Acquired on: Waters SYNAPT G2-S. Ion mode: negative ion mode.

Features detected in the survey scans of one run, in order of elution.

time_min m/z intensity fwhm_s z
13.66 752.195 3.0e2 6 -
13.66 466.854 3.0e2 8 -
13.66 602.830 2.6e2 6 -
13.66 104.954 2.2e2 11 -
13.68 410.859 1.2e3 20 -
13.68 102.957 5.1e2 18 -
13.69 750.794 9.9e2 9 -
13.69 614.822 9.5e2 17 -
13.69 546.833 9.5e2 16 -
13.69 578.867 8.4e2 6 -
13.69 682.808 8.4e2 10 -
13.69 426.923 8.4e2 12 -
13.69 592.874 7.5e2 10 -
13.69 306.919 7.4e2 16 -
13.69 954.758 7.0e2 8 -
13.69 238.931 6.9e2 20 -
13.69 524.888 6.5e2 14 -
13.69 660.859 6.1e2 8 -
13.69 374.906 6.0e2 17 -
13.69 864.823 5.7e2 8 -
13.69 562.896 5.7e2 10 -
13.69 456.898 4.8e2 16 -
13.69 298.942 4.6e2 19 -
13.69 654.843 3.9e2 22 -
13.69 388.913 2.9e2 15 -
13.69 1038.713 2.5e2 11 -
13.69 698.780 2.3e2 24 -
13.71 938.802 1.3e3 6 -
13.71 650.866 1.1e3 10 -
13.71 728.849 9.6e2 7 -
13.71 886.769 9.4e2 6 -
13.71 933.808 8.2e2 7 -
13.71 796.832 8.0e2 6 -
13.71 907.802 7.9e2 5 -
13.71 1000.794 7.8e2 7 -
13.71 922.815 7.2e2 4 -
13.71 786.839 7.0e2 7 -
13.71 964.809 6.9e2 7 -
13.71 326.903 6.5e2 10 -
13.71 494.911 6.3e2 8 -
13.71 932.806 6.3e2 6 -
13.71 880.797 6.3e2 10 -
13.71 896.822 6.1e2 5 -
13.71 854.823 5.9e2 7 -
13.71 1068.780 5.9e2 6 -
13.71 646.856 5.4e2 8 -
13.71 510.881 5.0e2 11 -
13.71 714.841 4.8e2 8 -
13.71 442.894 4.8e2 19 -
13.71 850.819 4.5e2 7 -
13.71 630.884 4.1e2 8 -
13.71 970.730 4.0e2 8 -
13.71 358.935 3.8e2 9 -
13.71 308.916 2.8e2 20 -
13.71 828.842 2.6e2 7 -
13.71 875.793 2.4e2 8 -
13.73 800.842 1.3e3 5 -
13.73 878.814 1.2e3 6 -
13.73 870.812 1.1e3 5 -
13.73 929.335 1.1e3 5 2
13.73 972.797 1.1e3 5 -
13.73 960.779 1.1e3 5 -
13.73 718.852 9.5e2 8 -
13.73 766.852 8.2e2 6 -
13.73 824.800 7.3e2 5 -
13.73 802.821 6.9e2 8 -
13.73 1164.738 6.8e2 6 -
13.73 1077.772 6.7e2 6 -
13.73 1014.785 6.6e2 6 -
13.73 818.783 6.5e2 12 -
13.73 1028.767 6.1e2 7 -
13.73 394.890 6.0e2 14 -
13.73 782.828 5.6e2 7 -
13.73 948.781 5.5e2 8 1
13.73 977.770 5.0e2 5 -
13.73 920.782 4.8e2 6 -
13.73 902.743 4.5e2 8 -
13.73 524.883 4.4e2 17 -
13.73 858.799 3.8e2 9 -
13.73 994.772 3.7e2 6 -
13.73 470.899 3.5e2 6 -
13.73 744.821 3.5e2 13 -
13.73 969.792 3.4e2 5 -
13.73 1126.775 3.4e2 7 -
13.73 873.801 3.2e2 6 -
13.73 867.816 3.1e2 8 -
13.73 1078.738 2.8e2 7 -
13.73 760.789 2.6e2 11 -
13.73 942.783 2.5e2 8 -
13.73 905.311 2.3e2 10 -
13.73 600.855 2.1e2 12 -
13.76 892.790 1.4e3 5 -
13.76 756.815 1.2e3 5 -
13.76 332.921 1.2e3 6 -
13.76 1096.749 8.3e2 5 -
13.76 620.844 7.9e2 5 -
13.76 290.948 7.4e2 13 -
13.76 688.832 7.2e2 8 -
13.76 734.827 5.8e2 9 -
13.76 598.852 5.7e2 12 -
13.76 398.885 5.1e2 24 -
13.76 812.804 4.3e2 9 -
13.76 264.933 4.2e2 6 -
13.76 766.771 3.7e2 7 -
13.76 834.754 3.4e2 13 -
13.76 874.774 3.0e2 12 -
13.76 1016.763 2.8e2 8 -
13.76 896.765 2.7e2 9 -
13.76 951.769 2.4e2 6 -
13.77 666.839 5.2e2 11 -
13.77 462.879 5.1e2 6 -
13.77 530.866 5.0e2 11 -
13.77 824.812 3.5e2 9 -
13.77 294.953 3.4e2 9 -
13.77 942.761 2.6e2 12 -
13.77 738.803 2.5e2 20 -
13.77 222.961 2.1e2 17 -
13.79 670.815 4.3e2 7 -
13.79 366.928 3.3e2 18 -
13.79 360.975 2.9e2 6 -
13.81 602.829 4.6e2 10 -
13.81 718.855 4.1e2 7 -
13.81 534.842 4.0e2 22 -
13.81 806.780 2.4e2 6 -
13.82 515.895 3.1e2 7 -
13.82 420.906 3.0e2 7 -
13.82 447.907 2.7e2 12 -
13.84 450.882 8.5e2 13 -
13.84 586.856 7.1e2 12 -
13.84 538.837 3.2e2 12 -
13.84 154.947 3.2e2 11 -
13.84 676.787 2.4e2 5 -
13.84 488.893 2.3e2 9 -
13.86 398.867 6.2e2 17 -
13.86 360.913 5.4e2 12 -
13.86 404.842 4.3e2 22 -
13.86 576.863 4.2e2 11 -
13.86 612.806 3.2e2 10 -
13.88 224.938 7.3e2 10 -
13.88 508.873 6.7e2 13 -
13.88 368.891 3.7e2 5 -
13.89 518.869 8.1e2 11 -
13.89 200.881 5.1e2 19 -
13.89 175.960 4.6e2 11 -
13.89 648.829 3.1e2 9 -
13.89 158.910 2.7e2 8 -
13.89 596.843 2.4e2 8 -
13.91 268.868 9.1e2 12 -
13.91 336.856 4.5e2 24 -
13.91 208.961 4.3e2 12 -
13.91 472.830 3.2e2 9 -
13.91 466.853 3.1e2 12 -
13.91 256.910 2.3e2 8 -
13.91 556.880 2.2e2 8 -
13.91 428.862 2.1e2 7 -
13.94 382.895 5.3e2 12 -
13.94 580.839 4.5e2 10 -
13.94 604.826 3.8e2 7 -
13.94 352.919 2.5e2 12 -
13.94 528.858 2.4e2 12 -
13.94 334.873 2.4e2 9 -
13.96 400.866 4.5e2 7 -
13.96 484.818 3.8e2 12 -
13.96 178.933 3.5e2 12 -
13.96 528.821 3.1e2 12 -
13.96 598.815 2.6e2 10 -
13.96 240.871 2.5e2 7 -
13.96 162.956 2.2e2 10 -
13.96 720.748 2.1e2 7 -
13.97 396.890 9.8e2 23 -
13.97 332.880 9.3e2 10 -
13.97 260.916 7.4e2 11 -
13.97 530.827 5.5e2 11 -
13.97 286.875 5.2e2 6 -
13.97 536.839 3.9e2 12 -
13.97 159.894 3.1e2 8 -
13.99 330.898 5.5e2 10 -
13.99 526.847 5.3e2 11 -
13.99 360.876 3.9e2 12 -
13.99 598.807 3.7e2 6 -
13.99 464.832 3.6e2 10 -
13.99 131.970 2.4e2 14 -
13.99 264.894 2.2e2 15 -
14.01 196.906 8.3e2 13 -
14.01 462.838 7.2e2 14 -
14.01 392.869 6.8e2 10 -
14.01 656.805 5.8e2 9 -
14.01 262.912 5.8e2 6 -
14.01 564.760 5.2e2 6 -
14.01 180.912 5.0e2 8 -
14.01 257.919 4.1e2 8 -
14.01 198.902 4.1e2 7 -
14.01 176.961 3.4e2 16 -
14.01 548.793 3.2e2 6 -
14.01 325.907 3.2e2 6 -
14.01 282.873 2.7e2 6 -
14.02 206.875 1.6e3 4 -
14.02 296.869 1.5e3 5 -
14.02 146.923 1.5e3 6 -
14.02 452.844 1.5e3 5 -
